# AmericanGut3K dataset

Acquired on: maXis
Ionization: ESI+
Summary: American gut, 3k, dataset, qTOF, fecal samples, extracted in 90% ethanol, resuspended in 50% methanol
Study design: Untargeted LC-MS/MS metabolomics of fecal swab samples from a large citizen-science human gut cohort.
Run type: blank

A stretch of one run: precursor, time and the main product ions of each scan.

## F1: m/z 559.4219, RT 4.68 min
117.0899 = 99%
175.1378 = 93%
193.1427 = 27%
204.9806 = 32%
233.1710 = 81%
236.9935 = 48%
251.1852 = 41%
269.9329 = 44%
384.9556 = 34%
390.9623 = 30%
463.1595 = 25%
506.1007 = 29%
529.2141 = 23%
535.2684 = 29%
541.3922 = 100%
542.4124 = 38%
559.4301 = 75%

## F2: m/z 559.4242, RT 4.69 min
80.9473 = 25%
99.0783 = 24%
117.0935 = 77%
175.1288 = 33%
177.1415 = 27%
246.0967 = 25%
268.1401 = 18%
270.0305 = 20%
291.0053 = 22%
292.2190 = 31%
300.0667 = 47%
302.9198 = 25%
388.9103 = 19%
391.3057 = 22%
397.2237 = 21%
428.4237 = 29%
432.1360 = 21%
452.7470 = 19%
464.0689 = 37%
470.9778 = 30%
504.0797 = 35%
515.0469 = 20%
516.0491 = 35%
535.9517 = 52%
536.0181 = 18%
541.3479 = 27%
541.3923 = 100%
542.4015 = 92%
543.3961 = 34%
555.9876 = 18%

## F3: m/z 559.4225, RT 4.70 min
117.0910 = 100%
133.1038 = 22%
146.1684 = 25%
175.1292 = 48%
176.1407 = 28%
233.1761 = 44%
246.9888 = 24%
274.1703 = 26%
312.1551 = 34%
325.0286 = 43%
388.2087 = 22%
404.0188 = 19%
422.9767 = 21%
438.9949 = 19%
468.1060 = 38%
484.3560 = 25%
491.0832 = 19%
493.0273 = 22%
541.3967 = 78%
544.8691 = 20%

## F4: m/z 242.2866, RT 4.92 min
159.1103 = 7%
206.9990 = 7%
242.2836 = 100%

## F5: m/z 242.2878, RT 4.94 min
99.1199 = 9%
199.9532 = 5%
205.1964 = 8%
221.1257 = 11%
231.8792 = 5%
242.2840 = 100%

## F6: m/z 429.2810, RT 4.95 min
142.0004 = 62%
146.1184 = 62%
180.0969 = 46%
247.9366 = 77%
253.1860 = 40%
346.0047 = 56%
355.1327 = 37%
387.1698 = 37%
408.1098 = 35%
413.3265 = 100%

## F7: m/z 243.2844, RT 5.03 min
129.0769 = 89%
140.1172 = 49%
156.9988 = 38%
160.1214 = 51%
183.1251 = 66%
204.0733 = 100%

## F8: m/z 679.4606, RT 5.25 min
125.0585 = 5%
140.9979 = 7%
164.9322 = 7%
209.1280 = 5%
211.1358 = 4%
215.0549 = 6%
247.1311 = 7%
291.1051 = 5%
349.1873 = 8%
367.2548 = 7%
372.9978 = 6%
381.2395 = 7%
398.8600 = 10%
469.9538 = 10%
492.9464 = 6%
495.2804 = 5%
544.9521 = 4%
585.1735 = 6%
597.0159 = 7%
598.1591 = 5%
601.6351 = 8%
614.0494 = 5%
632.0245 = 5%
635.1398 = 6%
637.9275 = 8%
637.9696 = 5%
638.3904 = 15%
641.2838 = 4%
654.9777 = 4%
660.1907 = 5%
677.9299 = 8%
679.4641 = 100%

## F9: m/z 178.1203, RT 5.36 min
91.0537 = 6%
119.0506 = 28%
128.9509 = 9%
135.9282 = 5%
135.9392 = 7%
149.0594 = 5%
151.8229 = 5%
154.9364 = 6%
155.9796 = 8%
174.0769 = 12%
178.1228 = 100%

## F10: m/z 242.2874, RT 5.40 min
85.0999 = 16%
115.9781 = 2%
156.9761 = 3%
187.1449 = 3%
191.1016 = 3%
197.1929 = 2%
226.2176 = 4%
242.2840 = 100%

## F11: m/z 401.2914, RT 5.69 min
86.0947 = 11%
115.9572 = 21%
119.0104 = 5%
131.9673 = 7%
133.9678 = 8%
142.9484 = 12%
175.1474 = 6%
179.0997 = 6%
188.1102 = 16%
227.9928 = 7%
246.9217 = 7%
286.9269 = 8%
287.9537 = 6%
288.9285 = 11%
293.2563 = 6%
294.9473 = 8%
313.1215 = 7%
314.9947 = 6%
315.9792 = 11%
338.9835 = 9%
357.9831 = 8%
367.0054 = 12%
368.0233 = 7%
375.9399 = 6%
376.9971 = 9%
378.0102 = 6%
399.2621 = 6%
401.2891 = 100%

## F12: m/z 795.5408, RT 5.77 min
153.0142 = 7%
221.1197 = 4%
286.1573 = 4%
293.0680 = 5%
326.8811 = 6%
391.2494 = 4%
392.0375 = 6%
402.7771 = 5%
437.1835 = 8%
466.9485 = 11%
609.4165 = 4%
716.4618 = 8%
731.6406 = 4%
735.3094 = 5%
740.1418 = 4%
746.9550 = 5%
758.8123 = 5%
775.5834 = 4%
775.9950 = 4%
780.5368 = 6%
791.5849 = 4%
793.8907 = 6%
795.5498 = 100%

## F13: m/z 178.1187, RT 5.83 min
91.0525 = 70%
118.9228 = 77%
119.0470 = 92%
158.9379 = 60%
161.9877 = 100%

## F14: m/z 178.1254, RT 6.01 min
119.0509 = 12%
136.0832 = 8%
178.1232 = 100%

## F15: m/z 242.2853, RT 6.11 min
141.1652 = 7%
149.1308 = 6%
151.1090 = 11%
165.1308 = 6%
218.9924 = 8%
242.2869 = 100%

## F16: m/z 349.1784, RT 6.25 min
151.0947 = 7%
175.1499 = 5%
195.1205 = 5%
203.0746 = 5%
220.1406 = 5%
265.1330 = 8%
267.2363 = 8%
297.0948 = 5%
303.9699 = 4%
308.8667 = 4%
329.8369 = 6%
340.1980 = 4%
347.0982 = 6%
349.1782 = 100%

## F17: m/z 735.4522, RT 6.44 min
168.1116 = 5%
291.0215 = 7%
291.9103 = 5%
362.1180 = 6%
371.2818 = 6%
437.1898 = 7%
437.3146 = 4%
576.3634 = 9%
591.5388 = 6%
595.9200 = 4%
620.2369 = 5%
631.3943 = 4%
689.4442 = 18%
690.4453 = 7%
694.9344 = 4%
708.9846 = 4%
709.9437 = 4%
731.6181 = 8%
732.4949 = 6%
732.5271 = 7%
733.3837 = 4%
735.4490 = 100%

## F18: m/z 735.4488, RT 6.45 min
87.0443 = 14%
151.9816 = 7%
185.9952 = 8%
204.0913 = 7%
219.0231 = 6%
345.1815 = 6%
359.2580 = 7%
389.3023 = 5%
435.2529 = 5%
437.1929 = 6%
450.7216 = 5%
526.3779 = 7%
548.5370 = 9%
560.5419 = 6%
592.5333 = 7%
602.3939 = 6%
631.4124 = 6%
632.4025 = 7%
663.1011 = 6%
663.4645 = 6%
686.1419 = 9%
689.4557 = 8%
693.1753 = 7%
697.0190 = 8%
714.9396 = 6%
729.5316 = 8%
731.5026 = 12%
735.4527 = 100%

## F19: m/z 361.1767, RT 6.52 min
122.1102 = 7%
123.0217 = 5%
152.0888 = 5%
254.8328 = 6%
289.2547 = 4%
301.0648 = 5%
318.9341 = 4%
321.1546 = 5%
328.2732 = 4%
331.1647 = 4%
339.8138 = 8%
341.8759 = 5%
342.2511 = 3%
357.2429 = 4%
358.9928 = 3%
361.1758 = 100%

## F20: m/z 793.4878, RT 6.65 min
142.0132 = 4%
145.0849 = 8%
221.1379 = 5%
256.9492 = 5%
261.1684 = 6%
285.2490 = 7%
452.4012 = 4%
485.9851 = 5%
517.3085 = 5%
539.9901 = 4%
661.4495 = 7%
690.8046 = 9%
735.4868 = 5%
737.5126 = 6%
738.5070 = 4%
747.4966 = 16%
748.4716 = 5%
751.0747 = 6%
781.5356 = 5%
789.5591 = 7%
790.5470 = 12%
790.5981 = 6%
791.5941 = 4%
793.4970 = 100%

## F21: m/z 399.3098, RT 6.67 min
80.9483 = 11%
97.0988 = 9%
133.9686 = 15%
135.1149 = 8%
139.0756 = 10%
149.0142 = 9%
164.9152 = 8%
210.9184 = 7%
219.0488 = 8%
229.9588 = 12%
230.1066 = 9%
247.9171 = 6%
270.9591 = 9%
274.9359 = 7%
343.2261 = 6%
346.9861 = 8%
353.2341 = 7%
365.9328 = 8%
366.9955 = 12%
377.0075 = 5%
379.3352 = 9%
397.2275 = 7%
397.2947 = 13%
399.3067 = 100%

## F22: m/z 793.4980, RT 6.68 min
88.0479 = 4%
169.0972 = 6%
183.0643 = 4%
204.1323 = 6%
210.0867 = 4%
280.0150 = 4%
284.1971 = 4%
290.9387 = 3%
359.1981 = 4%
432.2231 = 5%
489.1349 = 4%
495.2383 = 6%
497.2479 = 5%
523.3068 = 4%
533.2327 = 4%
689.4553 = 9%
695.7974 = 5%
714.5351 = 4%
747.3752 = 4%
747.4639 = 10%
748.4985 = 10%
757.0071 = 4%
789.9203 = 3%
790.5060 = 4%
791.4342 = 3%
793.5023 = 100%

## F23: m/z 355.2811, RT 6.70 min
75.0246 = 18%
77.0061 = 14%
107.9495 = 5%
132.0924 = 9%
213.0271 = 7%
216.9251 = 6%
232.8311 = 6%
261.1831 = 7%
296.2883 = 23%
331.3035 = 38%
332.3040 = 7%
350.3177 = 7%
353.1960 = 9%
355.2839 = 100%

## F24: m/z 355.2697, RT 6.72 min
82.9445 = 13%
95.0154 = 20%
99.0622 = 18%
111.0653 = 20%
131.0843 = 13%
215.1755 = 13%
229.0865 = 18%
313.2839 = 29%
314.3015 = 11%
331.3073 = 100%
332.3102 = 12%
333.3159 = 17%
339.3461 = 17%
349.3336 = 12%
353.2628 = 19%
353.2909 = 21%

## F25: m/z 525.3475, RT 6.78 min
117.0862 = 10%
175.1365 = 13%
189.1062 = 6%
223.0716 = 10%
248.9477 = 6%
283.1682 = 6%
357.3625 = 6%
421.2719 = 5%
422.3166 = 9%
488.9619 = 9%
496.8034 = 8%
503.0541 = 10%
509.4118 = 17%
510.4102 = 10%
511.4086 = 7%
522.1716 = 6%
525.3503 = 100%

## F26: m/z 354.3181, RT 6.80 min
81.0678 = 26%
83.0870 = 13%
85.0478 = 18%
95.0201 = 23%
125.1273 = 26%
175.1525 = 21%
223.9784 = 28%
313.2916 = 28%
315.2899 = 13%
331.1680 = 13%
331.3009 = 100%
332.3111 = 30%
347.9053 = 17%
349.3159 = 18%

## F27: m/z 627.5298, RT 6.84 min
89.0595 = 11%
115.0776 = 11%
121.0660 = 7%
177.1141 = 13%
207.9731 = 7%
214.9786 = 7%
223.2085 = 7%
224.9894 = 7%
232.9287 = 8%
233.9353 = 9%
237.9589 = 8%
248.9231 = 11%
250.8941 = 6%
271.9341 = 7%
291.9162 = 11%
308.2950 = 8%
311.9536 = 8%
331.9525 = 10%
332.9570 = 7%
333.2897 = 12%
333.9524 = 9%
351.3176 = 11%
395.9739 = 6%
458.0103 = 7%
475.9813 = 10%
542.0079 = 12%
560.0017 = 6%
560.0345 = 6%
605.0255 = 6%
623.0443 = 11%
623.9718 = 6%
624.0298 = 100%
625.0388 = 25%
625.3546 = 8%
626.0190 = 8%
627.5387 = 32%

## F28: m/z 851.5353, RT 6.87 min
87.0468 = 8%
128.0618 = 6%
160.9547 = 4%
186.0792 = 7%
225.1142 = 4%
268.2711 = 4%
299.2544 = 7%
313.2726 = 5%
365.1532 = 5%
391.2247 = 5%
403.0943 = 4%
435.2430 = 4%
436.2059 = 5%
463.9172 = 6%
474.4295 = 6%
495.1408 = 4%
512.2617 = 9%
515.0063 = 4%
533.2101 = 5%
570.8339 = 6%
653.4540 = 5%
655.4085 = 4%
713.4625 = 4%
784.0950 = 7%
789.4931 = 5%
803.0235 = 5%
805.5294 = 19%
806.5353 = 9%
821.0223 = 4%
831.4841 = 4%
847.5804 = 12%
849.4402 = 5%
849.5352 = 6%
851.5311 = 100%

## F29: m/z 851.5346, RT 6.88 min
80.9480 = 4%
87.0411 = 19%
183.0080 = 4%
201.0810 = 4%
211.9418 = 4%
256.9623 = 7%
262.1702 = 4%
285.2380 = 14%
297.2047 = 4%
298.2481 = 5%
299.2248 = 4%
299.2626 = 9%
311.2538 = 4%
321.2000 = 5%
324.0490 = 6%
411.2722 = 4%
439.7708 = 7%
452.8938 = 5%
511.2144 = 4%
528.9363 = 4%
543.0530 = 5%
616.3266 = 7%
622.2796 = 5%
661.5101 = 4%
681.5372 = 7%
696.0749 = 4%
703.4857 = 4%
738.8574 = 6%
805.5325 = 12%
824.9321 = 5%
847.0085 = 5%
847.5858 = 8%
848.5673 = 8%
849.2769 = 4%
849.5553 = 5%
851.5358 = 100%

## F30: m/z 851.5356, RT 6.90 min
87.0482 = 8%
156.9933 = 6%
183.0598 = 8%
186.0735 = 7%
200.1023 = 7%
286.0211 = 7%
299.2184 = 6%
299.2616 = 8%
313.2775 = 16%
314.2923 = 9%
358.0257 = 6%
375.2179 = 6%
417.8739 = 7%
496.1004 = 6%
543.3346 = 5%
594.9661 = 6%
723.9723 = 5%
747.4745 = 5%
791.4373 = 4%
795.5629 = 4%
805.5277 = 7%
805.6551 = 8%
808.0095 = 7%
808.5164 = 4%
847.4345 = 4%
847.5906 = 6%
848.5805 = 11%
849.6221 = 7%
851.5319 = 100%

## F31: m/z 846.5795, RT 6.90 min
87.0430 = 32%
157.1299 = 27%
173.1291 = 13%
203.1242 = 21%
235.0726 = 14%
257.1508 = 18%
285.2374 = 47%
288.8304 = 13%
291.1456 = 16%
299.2617 = 33%
307.2748 = 15%
311.2581 = 59%
313.2636 = 28%
313.2870 = 21%
314.2851 = 24%
385.1703 = 11%
417.2490 = 12%
447.2456 = 16%
454.9932 = 21%
469.3171 = 12%
481.0578 = 18%
519.0447 = 12%
521.4777 = 17%
585.2054 = 16%
640.2299 = 16%
727.2658 = 14%
747.5101 = 10%
764.5470 = 14%
803.9774 = 12%
805.5245 = 28%
806.5309 = 21%
814.4236 = 14%
836.5822 = 20%
843.4300 = 13%
846.5837 = 100%

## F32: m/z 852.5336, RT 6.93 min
162.9275 = 10%
211.1944 = 11%
252.9921 = 16%
299.2687 = 20%
300.2536 = 27%
311.2585 = 21%
313.2802 = 12%
358.1847 = 15%
510.4639 = 10%
517.2817 = 20%
525.2788 = 15%
682.5281 = 10%
747.4658 = 11%
748.5116 = 11%
804.4434 = 12%
805.5271 = 73%
848.8640 = 21%
849.0855 = 11%
849.4874 = 10%
850.6739 = 20%
852.5456 = 100%

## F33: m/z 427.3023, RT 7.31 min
126.1021 = 9%
139.1445 = 5%
158.1896 = 10%
180.8933 = 6%
425.3531 = 4%
427.3034 = 100%

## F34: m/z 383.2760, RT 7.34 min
95.0839 = 7%
115.9679 = 8%
125.1320 = 11%
165.0921 = 11%
283.2078 = 7%
309.3171 = 11%
337.2245 = 5%
337.6778 = 8%
338.3438 = 9%
363.3145 = 9%
365.0361 = 7%
381.2287 = 9%
383.2794 = 100%

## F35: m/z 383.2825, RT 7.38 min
121.0987 = 100%
127.1215 = 36%
144.9598 = 47%
179.1788 = 47%
198.8730 = 49%
363.3060 = 51%
381.3268 = 73%

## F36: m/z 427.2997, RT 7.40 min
87.0400 = 9%
115.8706 = 5%
167.0584 = 5%
261.1878 = 6%
323.3176 = 5%
335.3221 = 4%
423.7455 = 7%
425.2041 = 5%
425.3547 = 4%
427.3042 = 100%

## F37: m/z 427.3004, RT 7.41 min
191.1393 = 7%
281.2909 = 6%
285.8122 = 7%
405.8355 = 5%
427.3039 = 100%

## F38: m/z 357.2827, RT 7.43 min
90.0580 = 10%
95.0145 = 7%
95.0885 = 6%
100.1206 = 6%
127.0750 = 7%
133.1000 = 9%
159.1116 = 5%
161.1346 = 19%
181.1257 = 9%
201.1645 = 7%
211.1465 = 10%
221.1433 = 8%
229.1993 = 4%
259.1684 = 5%
261.1848 = 12%
266.2110 = 7%
292.1109 = 7%
310.3059 = 4%
310.3301 = 6%
314.2964 = 4%
332.2980 = 6%
340.2187 = 6%
355.2435 = 14%
355.3405 = 7%
357.2788 = 100%

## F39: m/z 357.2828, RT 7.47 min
107.0815 = 10%
116.0593 = 6%
133.1037 = 10%
135.0818 = 9%
135.1181 = 14%
141.0834 = 6%
147.1125 = 8%
149.1180 = 6%
151.1106 = 6%
155.1029 = 8%
159.1223 = 8%
161.1275 = 7%
162.1291 = 7%
163.1470 = 8%
166.0957 = 9%
175.1529 = 9%
188.1502 = 9%
191.1036 = 6%
195.1158 = 7%
195.1380 = 6%
208.9072 = 7%
209.1532 = 9%
215.1764 = 13%
223.1763 = 6%
235.1697 = 22%
245.1732 = 9%
261.1975 = 15%
275.1950 = 13%
297.2550 = 6%
310.3015 = 7%
332.3075 = 16%
337.1697 = 6%
339.2664 = 12%
339.3128 = 9%
355.2926 = 25%
357.2824 = 100%

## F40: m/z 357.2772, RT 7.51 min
81.0684 = 14%
102.0907 = 11%
106.0483 = 9%
107.0849 = 8%
118.0745 = 7%
119.0497 = 6%
119.0820 = 8%
135.1123 = 12%
147.1206 = 9%
167.1043 = 8%
168.1065 = 8%
175.1161 = 6%
175.1493 = 8%
183.1178 = 6%
201.1625 = 9%
202.1699 = 9%
207.1060 = 6%
221.1510 = 13%
235.1612 = 9%
237.8703 = 10%
247.1712 = 11%
249.0208 = 8%
261.1846 = 12%
262.1955 = 6%
309.1304 = 8%
310.3005 = 7%
311.1802 = 7%
311.8117 = 9%
330.2888 = 6%
331.3001 = 10%
332.2982 = 7%
338.3365 = 6%
341.0306 = 8%
355.2344 = 14%
355.2803 = 6%
357.2809 = 100%
